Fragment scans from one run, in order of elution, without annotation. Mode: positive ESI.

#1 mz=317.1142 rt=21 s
59.0603; 567 | 88.1100; 455 | 98.9724; 1337 | 214.9514; 400 | 256.9561; 9999 | 282.2397; 815 | 300.2498; 578

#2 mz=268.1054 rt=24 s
136.0574; 9999 | 143.1496; 666 | 209.1580; 724 | 251.1779; 707

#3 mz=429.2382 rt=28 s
59.0621; 524 | 84.0830; 123 | 88.1102; 270 | 89.1140; 177 | 102.1254; 81 | 123.0798; 163 | 144.9271; 177 | 163.0790; 85 | 236.9429; 103 | 278.9135; 112 | 295.2090; 92 | 297.0354; 92 | 308.9430; 235 | 308.9709; 141 | 309.1727; 188 | 322.8767; 96 | 325.0014; 145 | 327.0733; 97 | 346.2049; 174 | 347.0051; 100 | 360.9511; 127 | 366.8935; 179 | 368.8792; 180 | 368.9557; 257 | 368.9770; 308 | 369.0231; 257 | 369.2141; 257 | 370.1788; 77 | 371.1462; 77 | 383.3271; 707 | 384.3421; 315 | 384.8774; 79 | 385.1696; 105 | 411.2700; 136 | 411.3387; 163 | 429.2408; 9999

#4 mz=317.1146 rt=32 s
59.0615; 83 | 98.9760; 133 | 256.9645; 1485 | 282.2486; 142 | 300.1523; 65 | 300.2182; 72 | 317.1154; 9999

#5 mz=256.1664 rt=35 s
59.0514; 676 | 84.0818; 823 | 85.0406; 777 | 105.0336; 2400 | 113.9500; 721 | 127.0857; 2541 | 133.0844; 421 | 154.9775; 1365 | 163.0750; 7065 | 197.0916; 435 | 214.1523; 1759 | 239.1368; 9999 | 256.1669; 7802

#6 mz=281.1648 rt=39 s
149.0223; 5180 | 150.0259; 7948 | 151.0271; 9999 | 206.0881; 872 | 207.0906; 1980 | 281.1654; 4126

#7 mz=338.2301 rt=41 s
59.0622; 9999 | 60.0649; 1283 | 60.0820; 2568 | 149.0248; 719 | 255.1439; 1076 | 256.9631; 596 | 279.0858; 422 | 279.1563; 867 | 280.0931; 810 | 296.9622; 544

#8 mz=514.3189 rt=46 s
55.0606; 67 | 83.0919; 83 | 88.1167; 64 | 100.1121; 1017 | 113.0602; 441 | 119.0836; 403 | 134.0889; 53 | 135.0844; 185 | 219.1904; 67 | 236.1349; 297 | 247.1318; 357 | 247.1451; 71 | 301.1412; 316 | 328.2093; 62 | 329.1973; 206 | 391.9966; 68 | 409.9095; 92 | 410.0338; 69 | 415.2045; 1111 | 415.2248; 625 | 451.9658; 217 | 453.9417; 73 | 453.9649; 73 | 454.0191; 73 | 454.0401; 73 | 454.1228; 97 | 454.1710; 121 | 454.2447; 73 | 473.2204; 124 | 479.2259; 199 | 496.0960; 76 | 496.3869; 51 | 497.2630; 228 | 512.7074; 51 | 514.3136; 9999

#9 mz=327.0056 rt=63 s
59.0622; 1466 | 77.0396; 1133 | 88.1133; 799 | 98.9841; 9999 | 102.0900; 504 | 152.0616; 3582 | 153.0683; 2614 | 155.0803; 439 | 168.0567; 932 | 174.9916; 6539 | 215.0252; 5937 | 226.1404; 662 | 228.0922; 1241 | 229.0999; 777 | 233.0334; 2778 | 250.9999; 6207 | 251.0459; 3022 | 268.1289; 481 | 285.1661; 545 | 285.2097; 496 | 286.1707; 1639 | 309.1830; 516 | 309.2230; 516 | 309.2488; 413 | 310.1758; 1602 | 310.2275; 775 | 327.0080; 9660

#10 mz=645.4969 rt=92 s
59.0655; 113 | 89.0596; 111 | 133.0884; 238 | 177.1127; 150 | 301.1546; 51 | 354.2202; 74 | 367.1574; 56 | 367.2074; 141 | 367.2420; 122 | 459.2809; 463 | 460.2797; 642 | 628.4623; 74 | 628.4881; 74 | 645.4979; 9999

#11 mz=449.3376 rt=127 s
59.0629; 3571 | 102.1284; 164 | 342.9970; 262 | 366.1913; 271 | 366.2265; 155 | 375.3227; 157 | 388.9494; 160 | 389.2570; 369 | 404.9379; 204 | 404.9749; 163 | 414.2758; 165 | 431.2697; 210 | 449.3398; 9999

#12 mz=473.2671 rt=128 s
59.0620; 1671 | 88.1144; 152 | 138.0676; 71 | 195.0951; 283 | 195.1412; 141 | 195.1891; 106 | 251.1140; 128 | 295.1933; 278 | 301.1419; 465 | 301.1681; 70 | 308.9543; 107 | 325.1689; 146 | 338.8871; 186 | 346.9082; 75 | 348.9050; 113 | 352.8430; 76 | 352.9252; 152 | 353.1573; 114 | 368.9000; 155 | 370.2037; 117 | 377.1995; 118 | 390.2242; 240 | 390.2490; 120 | 390.9590; 200 | 410.8800; 123 | 410.9301; 246 | 413.0486; 123 | 413.2136; 82 | 413.2603; 504 | 415.3107; 371 | 431.2155; 126 | 431.8268; 168 | 455.2663; 86 | 456.0014; 86 | 473.2603; 9999

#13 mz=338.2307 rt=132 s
59.0627; 9999 | 60.0659; 1498 | 60.0820; 2613 | 84.0808; 436 | 149.0220; 721 | 255.1361; 442 | 255.1503; 825 | 256.9626; 532 | 279.1518; 833 | 296.1982; 730 | 321.2455; 430

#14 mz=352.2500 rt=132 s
74.0977; 9999 | 84.0828; 624 | 269.1616; 538 | 279.0953; 670 | 279.1051; 609 | 335.2834; 1045 | 335.3052; 489 | 352.2484; 7001

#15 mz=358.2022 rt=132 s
229.0346; 570 | 247.0506; 421 | 256.9637; 6010 | 341.0937; 9999 | 341.1844; 402 | 341.3058; 495

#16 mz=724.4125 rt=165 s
88.1125; 1350 | 291.2256; 76 | 558.8588; 60 | 600.7487; 70 | 602.7961; 62 | 604.5612; 109 | 623.3444; 63 | 644.7639; 64 | 662.1852; 179 | 664.1481; 81 | 671.3986; 131 | 680.6997; 66 | 707.4918; 227 | 722.1620; 68 | 724.4107; 9999

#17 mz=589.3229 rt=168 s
59.0624; 1011 | 311.1486; 161 | 311.2569; 176 | 526.9633; 57 | 572.3810; 60 | 589.3270; 9999

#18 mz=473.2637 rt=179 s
59.0625; 1186 | 88.1124; 281 | 301.1451; 342 | 413.2678; 251 | 415.2746; 86 | 456.3235; 135 | 473.2647; 9999

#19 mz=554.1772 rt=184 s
207.0309; 708 | 223.0631; 2339 | 266.9978; 1546 | 281.0509; 1739 | 297.0829; 512 | 355.0695; 6054 | 371.1006; 9999 | 519.1365; 521 | 537.1493; 1000 | 554.1767; 3205

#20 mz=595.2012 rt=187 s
59.0625; 1744 | 256.9622; 215 | 317.1147; 2162 | 317.2047; 182 | 472.9024; 103 | 532.8851; 109 | 534.8768; 292 | 535.1261; 657 | 535.1597; 109 | 535.1838; 109 | 535.2073; 201 | 550.8787; 407 | 550.9357; 148 | 595.2017; 9999

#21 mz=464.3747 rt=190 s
59.0616; 307 | 74.0972; 3308 | 88.1116; 930 | 102.1261; 583 | 141.1234; 140 | 149.0224; 253 | 171.1338; 812 | 223.0641; 243 | 341.0027; 218 | 343.0194; 1013 | 363.1886; 225 | 381.2086; 346 | 417.3275; 272 | 423.2757; 243 | 423.3294; 365 | 429.0897; 704 | 431.0771; 246 | 447.1126; 1313 | 447.1371; 187 | 447.2504; 375 | 447.3727; 188 | 464.3703; 9999

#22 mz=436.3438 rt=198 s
88.1115; 198 | 149.0231; 3791 | 167.0330; 745 | 217.0555; 376 | 261.0419; 630 | 261.1492; 383 | 279.1566; 658 | 353.1852; 212 | 377.1261; 2379 | 391.2847; 4790 | 395.0998; 304 | 401.3395; 204 | 419.3107; 523 | 419.3686; 739 | 436.3420; 9999

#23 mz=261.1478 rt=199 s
54.9902; 448 | 59.0649; 871 | 98.9748; 9999 | 99.9787; 3275 | 112.1165; 427 | 134.0678; 467 | 140.0003; 2236 | 141.0075; 3050 | 141.0376; 808 | 158.9943; 2573 | 159.0267; 1303 | 159.0376; 2669 | 159.9983; 1657 | 160.0349; 2103 | 177.0864; 402 | 177.1099; 939 | 178.0646; 1445 | 178.0955; 672 | 200.0240; 570 | 201.0263; 2571 | 201.0575; 1250 | 201.0676; 1107 | 202.0954; 573 | 216.1461; 741 | 220.0625; 1383 | 220.0858; 747 | 220.0996; 449 | 243.1642; 628

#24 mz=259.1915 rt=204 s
59.0618; 902 | 59.0694; 644 | 88.1155; 472 | 98.9742; 8832 | 111.0428; 707 | 158.0110; 9999 | 196.9950; 471 | 199.0377; 710 | 199.1562; 473 | 218.0278; 495

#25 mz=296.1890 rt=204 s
149.0226; 9999 | 205.0850; 1733 | 279.1586; 2246

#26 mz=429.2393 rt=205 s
59.0625; 7534 | 88.1123; 643 | 371.1516; 418 | 429.2387; 9999

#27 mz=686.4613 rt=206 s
149.0216; 2097 | 167.0315; 609 | 205.0883; 541 | 261.1490; 520 | 279.1566; 2741 | 391.2836; 9999 | 408.3120; 503

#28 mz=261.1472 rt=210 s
54.9898; 691 | 88.1107; 765 | 98.9745; 9999 | 99.9774; 3397 | 115.0626; 500 | 140.0007; 3008 | 141.0051; 1705 | 158.9959; 3719 | 159.0341; 1713 | 159.9981; 2087 | 160.0093; 1179 | 160.0350; 2996 | 180.1450; 417 | 200.8932; 770 | 201.0193; 1458 | 201.0369; 523 | 201.0571; 853 | 219.0609; 575 | 219.0909; 919 | 219.1236; 460 | 220.0629; 1670 | 226.1405; 584 | 243.2169; 484 | 244.1557; 546

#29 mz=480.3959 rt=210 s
88.1127; 5805 | 89.1157; 2184 | 90.1187; 330 | 167.9919; 1855 | 281.0483; 284 | 439.3184; 511 | 445.3239; 398 | 462.2441; 742 | 463.2794; 392 | 463.3786; 343 | 463.3997; 364 | 480.3950; 9999

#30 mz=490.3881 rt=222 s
83.0896; 218 | 88.1135; 267 | 100.1121; 4116 | 149.0214; 521 | 204.9832; 211 | 318.1080; 254 | 391.2785; 211 | 430.2618; 464 | 455.2784; 379 | 455.3469; 1073 | 473.2939; 464 | 473.3827; 221 | 488.8148; 180 | 490.3903; 9999

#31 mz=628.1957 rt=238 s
207.0316; 490 | 223.0626; 2165 | 266.9986; 1495 | 281.0507; 1643 | 297.0815; 721 | 341.0184; 1498 | 355.0701; 8027 | 371.1012; 9999 | 429.0891; 1411 | 445.1203; 2705 | 593.1581; 806 | 611.1715; 585 | 628.1934; 8266

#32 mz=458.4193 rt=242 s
88.1129; 9999 | 121.0630; 471 | 153.0179; 563 | 315.1801; 1211 | 398.2946; 1621 | 423.3135; 646 | 441.3238; 2981 | 458.4203; 9691

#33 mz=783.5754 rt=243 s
393.2983; 9999 | 413.2673; 4502 | 783.5804; 6000

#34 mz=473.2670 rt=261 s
59.0625; 1136 | 301.1405; 455 | 413.2660; 5615 | 414.2690; 1067 | 415.2698; 381 | 473.2644; 9999

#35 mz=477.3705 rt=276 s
59.0623; 3230 | 86.0724; 191 | 460.2814; 529 | 477.3682; 9999

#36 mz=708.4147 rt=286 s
88.1123; 1199 | 708.4147; 9999

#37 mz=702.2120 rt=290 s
207.0337; 199 | 223.0633; 834 | 266.9987; 691 | 281.0513; 1041 | 297.0830; 635 | 315.0941; 224 | 341.0171; 1587 | 355.0685; 3938 | 371.1010; 4221 | 429.0889; 2861 | 445.1206; 2888 | 519.1347; 294 | 667.1786; 1096 | 685.1886; 235 | 702.2114; 9999

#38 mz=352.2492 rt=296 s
74.0973; 9999 | 279.0917; 425 | 352.2469; 7675

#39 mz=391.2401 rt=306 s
149.0230; 9999 | 167.0335; 1411 | 279.1589; 905

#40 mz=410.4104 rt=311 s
59.0629; 4001 | 88.1134; 619 | 132.1379; 4170 | 149.0213; 4531 | 150.0251; 3838 | 151.0274; 2114 | 167.0343; 746 | 168.0370; 886 | 169.0379; 521 | 280.1580; 473 | 281.1631; 1225 | 323.1946; 424 | 352.3640; 752 | 357.2775; 445 | 375.2949; 685 | 393.2909; 7616 | 410.4082; 9999

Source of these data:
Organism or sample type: Homo sapiens
Method: positive mode QTOF lipidomics
Genotype: empty vector control
Material: cultured hepatoma cells
Time: 24 h
Medium: delipidated serum DMEM
Treatment: oleic acid 200 uM
Strain: HuH-7 Lok
Title: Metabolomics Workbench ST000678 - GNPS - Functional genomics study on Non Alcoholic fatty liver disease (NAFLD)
